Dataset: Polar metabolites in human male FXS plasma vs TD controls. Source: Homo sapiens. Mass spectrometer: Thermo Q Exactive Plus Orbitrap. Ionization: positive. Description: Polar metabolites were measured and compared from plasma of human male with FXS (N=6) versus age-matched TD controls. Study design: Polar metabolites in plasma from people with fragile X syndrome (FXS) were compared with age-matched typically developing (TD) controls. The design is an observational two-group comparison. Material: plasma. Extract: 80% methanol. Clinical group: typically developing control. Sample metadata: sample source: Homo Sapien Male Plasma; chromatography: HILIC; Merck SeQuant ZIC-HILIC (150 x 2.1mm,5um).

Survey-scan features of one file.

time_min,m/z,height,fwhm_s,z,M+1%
1.97,84.509,9.8e5,17,-,-
1.97,814.622,7.4e5,20,1,34
1.97,706.537,7.1e5,17,1,44
1.97,796.617,6.8e5,16,-,-
1.99,149.023,1.1e6,23,-,-
2.02,387.179,5.2e6,10,1,23
2.02,404.206,1.8e6,10,1,22
2.02,105.070,1.0e6,8,-,-
2.02,432.237,9.5e5,10,1,25
2.02,258.242,8.8e5,8,-,-
2.04,367.131,1.3e6,9,1,15
2.04,288.253,7.8e5,10,-,-
2.04,158.154,7.1e5,9,-,-
2.07,701.558,3.8e6,16,1,49
2.07,312.159,1.9e6,9,1,21
2.07,729.589,6.6e5,21,1,43
2.09,286.143,2.3e7,11,1,18
2.09,675.542,3.1e6,17,1,46
2.09,86.097,2.2e6,7,-,-
2.09,104.107,2.1e6,6,-,-
2.11,703.574,7.2e6,31,1,41
2.11,568.339,2.3e6,11,1,40
2.11,426.357,1.0e6,13,1,36
2.11,570.355,9.4e5,11,1,46
2.11,689.558,8.4e5,27,1,47
2.11,424.341,6.7e5,11,1,33
2.14,524.370,6.9e7,11,1,30
2.14,544.339,1.4e7,13,1,30
2.14,546.355,7.7e6,13,1,29
2.14,478.292,5.4e6,10,1,28
2.14,480.308,2.4e6,11,1,30
2.14,502.292,1.5e6,13,1,31
2.14,400.341,1.2e6,13,1,23
2.14,204.105,9.0e5,7,-,-
2.14,98.984,7.7e5,23,-,-
2.14,272.128,7.1e5,11,-,-
2.16,522.355,4.1e7,13,1,30
2.16,510.355,4.7e6,13,1,28
2.16,86.097,2.2e6,6,-,-
2.16,542.322,1.5e6,13,1,39
